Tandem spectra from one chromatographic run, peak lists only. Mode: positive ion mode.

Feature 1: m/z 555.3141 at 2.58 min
131.081 : 27, 185.090 : 15, 185.163 : 24, 186.100 : 15, 199.138 : 15, 200.089 : 15, 213.087 : 55, 228.132 : 100
229.137 : 26, 235.104 : 14, 309.137 : 25, 328.189 : 21, 343.154 : 19, 344.164 : 19, 366.044 : 16, 384.904 : 14
420.956 : 15, 548.759 : 15

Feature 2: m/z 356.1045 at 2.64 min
119.042 : 15, 136.061 : 100, 141.060 : 15, 153.021 : 12, 157.102 : 13, 183.059 : 12, 212.917 : 16, 224.915 : 15
224.959 : 12, 225.165 : 12, 238.970 : 15, 265.006 : 14, 272.073 : 14, 272.119 : 12, 285.176 : 16, 296.040 : 12
300.157 : 12, 320.071 : 13

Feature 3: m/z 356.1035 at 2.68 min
126.057 : 14, 129.105 : 16, 132.068 : 16, 136.062 : 100, 137.064 : 14, 167.074 : 18, 189.020 : 15, 200.072 : 16
200.948 : 15, 202.073 : 14, 215.065 : 17, 225.174 : 19, 242.971 : 16, 254.915 : 14, 266.132 : 17, 278.891 : 18
295.202 : 14, 313.212 : 19

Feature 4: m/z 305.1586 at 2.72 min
112.084 : 13, 120.089 : 8, 127.049 : 11, 136.076 : 9, 136.934 : 8, 137.077 : 8, 141.065 : 11, 146.059 : 13
149.112 : 8, 152.109 : 8, 154.056 : 9, 166.105 : 8, 177.066 : 8, 208.931 : 9, 220.055 : 8, 227.142 : 18
273.141 : 9, 305.157 : 100

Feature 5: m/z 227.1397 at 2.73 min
86.069 : 18, 101.949 : 26, 103.911 : 18, 114.054 : 59, 121.020 : 20, 124.111 : 18, 126.043 : 23, 134.081 : 17
136.110 : 41, 142.070 : 18, 148.112 : 17, 153.136 : 29, 154.136 : 17, 156.079 : 21, 169.058 : 28, 170.067 : 100
198.117 : 19, 199.141 : 40

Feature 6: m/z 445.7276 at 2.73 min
115.049 : 18, 129.103 : 27, 133.062 : 19, 136.060 : 32, 147.079 : 17, 152.053 : 42, 153.057 : 30, 169.134 : 19
187.145 : 100, 188.144 : 16, 227.099 : 19, 240.132 : 22, 275.171 : 26, 316.981 : 16, 401.669 : 18, 402.148 : 19
427.046 : 20, 444.208 : 16

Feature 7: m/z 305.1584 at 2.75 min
112.989 : 14, 120.075 : 12, 123.076 : 13, 129.098 : 12, 130.074 : 12, 136.061 : 12, 141.110 : 12, 141.922 : 12
146.059 : 12, 174.028 : 11, 187.109 : 13, 189.085 : 13, 196.094 : 12, 219.035 : 13, 220.897 : 13, 227.137 : 20
259.040 : 12, 305.157 : 100

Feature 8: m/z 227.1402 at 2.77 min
97.992 : 12, 101.949 : 21, 112.037 : 14, 114.054 : 35, 115.062 : 11, 116.973 : 26, 117.060 : 12, 126.040 : 15
126.941 : 12, 136.112 : 31, 143.153 : 12, 154.123 : 12, 162.899 : 12, 166.126 : 17, 170.070 : 100, 171.071 : 28
181.146 : 14, 182.155 : 13

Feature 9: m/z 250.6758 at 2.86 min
110.131 : 20, 142.062 : 17, 143.053 : 22, 145.016 : 19, 155.029 : 21, 155.062 : 17, 155.119 : 17, 156.104 : 17
160.947 : 18, 170.056 : 17, 170.994 : 18, 199.145 : 100, 207.057 : 19, 212.154 : 29, 227.139 : 39, 228.143 : 34
244.166 : 27, 245.163 : 18

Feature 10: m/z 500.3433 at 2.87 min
144.081 : 15, 184.113 : 19, 199.144 : 100, 200.151 : 20, 201.072 : 22, 227.137 : 28, 232.126 : 16, 240.175 : 16
261.046 : 20, 272.110 : 15, 336.097 : 19, 344.057 : 17, 345.129 : 15, 351.110 : 17, 384.877 : 16, 427.277 : 16
455.058 : 17, 500.346 : 32

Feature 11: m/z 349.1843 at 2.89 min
114.014 : 17, 129.104 : 16, 169.120 : 20, 179.972 : 18, 211.033 : 16, 225.046 : 16, 226.097 : 16, 233.140 : 20
240.104 : 17, 268.060 : 18, 269.120 : 16, 278.047 : 20, 279.124 : 20, 285.080 : 19, 300.153 : 16, 303.050 : 16
344.120 : 17, 349.185 : 100

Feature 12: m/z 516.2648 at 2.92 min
116.070 : 32, 127.037 : 17, 129.100 : 15, 171.116 : 16, 173.091 : 100, 195.077 : 34, 199.116 : 17, 203.101 : 22
213.088 : 63, 231.097 : 22, 232.126 : 16, 245.132 : 16, 286.176 : 21, 319.889 : 16, 326.170 : 29, 353.145 : 16
377.436 : 16, 423.099 : 17

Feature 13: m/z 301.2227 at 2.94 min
109.083 : 16, 115.055 : 17, 123.047 : 15, 127.033 : 16, 139.033 : 16, 142.072 : 15, 143.118 : 100, 149.095 : 15
171.114 : 21, 185.135 : 17, 186.040 : 17, 188.139 : 19, 193.154 : 20, 200.114 : 16, 205.040 : 17, 207.039 : 16
258.090 : 16, 271.086 : 18

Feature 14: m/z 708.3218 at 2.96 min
167.081 : 43, 169.099 : 26, 228.141 : 39, 280.125 : 26, 296.122 : 46, 314.135 : 100, 315.143 : 23, 339.176 : 22
349.187 : 57, 367.161 : 45, 377.179 : 34, 385.171 : 46, 429.195 : 46, 446.202 : 37, 447.214 : 31, 464.219 : 28
575.250 : 51, 593.255 : 34

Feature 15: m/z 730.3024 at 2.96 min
217.089 : 7, 232.135 : 5, 349.189 : 6, 366.151 : 5, 429.852 : 5, 446.201 : 6, 457.945 : 6, 463.079 : 7
475.178 : 5, 482.232 : 6, 511.922 : 7, 522.185 : 6, 567.278 : 5, 593.250 : 6, 615.224 : 12, 633.243 : 6
644.713 : 5, 730.301 : 100

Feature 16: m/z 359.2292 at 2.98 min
115.087 : 10, 116.093 : 11, 125.011 : 9, 138.091 : 10, 143.118 : 100, 144.123 : 10, 158.007 : 10, 171.066 : 10
171.114 : 9, 175.120 : 10, 183.161 : 10, 185.034 : 10, 187.053 : 10, 189.122 : 14, 201.115 : 9, 275.066 : 10
325.987 : 10, 346.079 : 10

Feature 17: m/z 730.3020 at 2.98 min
132.082 : 13, 191.069 : 15, 205.086 : 14, 228.141 : 12, 299.892 : 14, 360.148 : 15, 450.151 : 14, 483.461 : 19
547.921 : 20, 549.208 : 12, 576.081 : 20, 582.009 : 14, 588.132 : 22, 605.802 : 17, 613.014 : 12, 615.831 : 11
715.167 : 12, 730.305 : 100

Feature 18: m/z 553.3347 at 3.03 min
115.958 : 15, 129.102 : 100, 157.057 : 15, 197.010 : 17, 226.117 : 25, 228.176 : 31, 244.178 : 24, 334.704 : 16
338.143 : 15, 349.029 : 16, 361.686 : 17, 381.010 : 16, 396.191 : 16, 424.512 : 15, 437.710 : 29, 446.698 : 18
536.761 : 18, 553.338 : 31

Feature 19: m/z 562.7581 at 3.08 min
298.195 : 17, 340.655 : 16, 342.052 : 19, 355.142 : 18, 363.213 : 18, 399.276 : 18, 422.702 : 23, 439.711 : 16
440.734 : 21, 453.690 : 18, 454.171 : 21, 463.957 : 17, 490.497 : 17, 503.238 : 17, 508.968 : 22, 527.693 : 17
534.049 : 17, 562.755 : 100

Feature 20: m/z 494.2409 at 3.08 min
118.100 : 13, 132.082 : 17, 157.097 : 100, 185.092 : 39, 186.101 : 20, 227.102 : 19, 228.137 : 25, 250.114 : 42
293.096 : 13, 325.150 : 16, 365.145 : 16, 380.683 : 12, 402.201 : 21, 437.206 : 12, 450.721 : 52, 451.225 : 21
452.087 : 15, 494.242 : 26

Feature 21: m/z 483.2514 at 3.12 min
131.082 : 79, 157.096 : 30, 185.094 : 25, 215.097 : 24, 228.135 : 100, 229.138 : 23, 324.152 : 16, 326.199 : 13
328.199 : 13, 340.183 : 20, 343.159 : 21, 353.185 : 15, 400.421 : 16, 411.184 : 30, 417.908 : 13, 437.241 : 23
438.240 : 24, 439.256 : 17

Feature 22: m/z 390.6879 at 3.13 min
131.001 : 30, 144.084 : 39, 149.029 : 41, 184.078 : 51, 202.058 : 28, 210.048 : 31, 249.127 : 27, 260.053 : 27
292.132 : 27, 293.181 : 26, 302.170 : 34, 308.159 : 27, 321.659 : 100, 323.896 : 28, 332.186 : 30, 342.153 : 32
342.674 : 52, 374.180 : 27

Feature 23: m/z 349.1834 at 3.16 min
113.990 : 20, 117.019 : 19, 129.069 : 17, 139.115 : 21, 148.874 : 27, 150.022 : 18, 155.078 : 22, 167.099 : 19
181.058 : 18, 188.951 : 18, 197.088 : 22, 273.990 : 19, 281.065 : 21, 288.961 : 22, 316.170 : 18, 328.082 : 23
332.088 : 22, 349.185 : 100

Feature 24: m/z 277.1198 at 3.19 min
96.084 : 12, 99.985 : 18, 100.987 : 11, 103.054 : 20, 108.054 : 11, 120.081 : 100, 121.084 : 23, 133.053 : 11
149.056 : 12, 151.062 : 14, 161.141 : 13, 162.996 : 13, 164.098 : 11, 189.039 : 10, 196.078 : 11, 196.108 : 12
234.930 : 11, 254.001 : 11

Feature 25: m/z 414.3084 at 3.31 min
124.073 : 16, 124.113 : 17, 143.116 : 25, 144.121 : 19, 154.979 : 19, 159.076 : 17, 160.082 : 23, 171.115 : 31
199.180 : 100, 200.184 : 26, 203.109 : 17, 211.076 : 18, 216.085 : 17, 227.174 : 39, 228.176 : 16, 246.111 : 18
284.198 : 36, 336.162 : 17

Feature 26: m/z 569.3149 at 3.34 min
107.965 : 13, 116.076 : 14, 120.084 : 12, 161.098 : 13, 204.058 : 13, 213.126 : 13, 229.161 : 15, 291.096 : 12
307.151 : 13, 358.186 : 13, 369.238 : 12, 402.215 : 12, 441.490 : 13, 457.213 : 13, 489.192 : 15, 535.226 : 12
566.273 : 16, 569.312 : 100

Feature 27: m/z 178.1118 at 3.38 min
96.985 : 11, 101.949 : 7, 122.950 : 9, 131.059 : 13, 131.089 : 9, 133.003 : 8, 134.942 : 7, 140.959 : 7
148.015 : 8, 156.084 : 18, 157.096 : 8, 158.969 : 9, 168.079 : 10, 170.097 : 100, 171.097 : 23, 171.115 : 9
174.954 : 12, 178.111 : 10

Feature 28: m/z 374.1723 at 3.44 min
103.054 : 27, 112.048 : 12, 116.070 : 86, 120.081 : 100, 134.098 : 15, 186.092 : 27, 212.917 : 15, 217.098 : 14
222.902 : 12, 231.112 : 21, 232.117 : 12, 233.041 : 11, 257.104 : 25, 309.140 : 14, 312.913 : 14, 326.879 : 12
338.096 : 11, 345.188 : 14

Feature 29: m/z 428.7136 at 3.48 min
136.096 : 15, 155.085 : 19, 156.081 : 19, 159.091 : 19, 173.093 : 100, 174.100 : 30, 193.088 : 17, 217.122 : 25
227.101 : 24, 230.108 : 29, 231.099 : 16, 303.140 : 18, 328.147 : 22, 361.142 : 16, 383.195 : 15, 386.922 : 18
396.156 : 22, 403.462 : 17

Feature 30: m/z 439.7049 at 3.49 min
132.082 : 50, 132.105 : 15, 142.057 : 14, 159.091 : 75, 160.095 : 29, 170.059 : 100, 181.072 : 18, 281.890 : 14
300.881 : 14, 342.122 : 17, 346.665 : 14, 347.161 : 14, 375.174 : 16, 380.148 : 18, 404.218 : 15, 417.190 : 22
431.206 : 15, 431.681 : 15

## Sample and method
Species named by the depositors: Scleractinia
Instrument: maXis
Preparation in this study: Scrapings from ARMS units extracted and analysed by LC-MS/MS on a Bruker maXis qTOF.
Method: maXis qTOF LC-MS
Setting: coral reef with pH gradient, Papua New Guinea
Material: ARMS unit scrapings
Dataset: Papua New Guinea pH gradient ARMS
MassIVE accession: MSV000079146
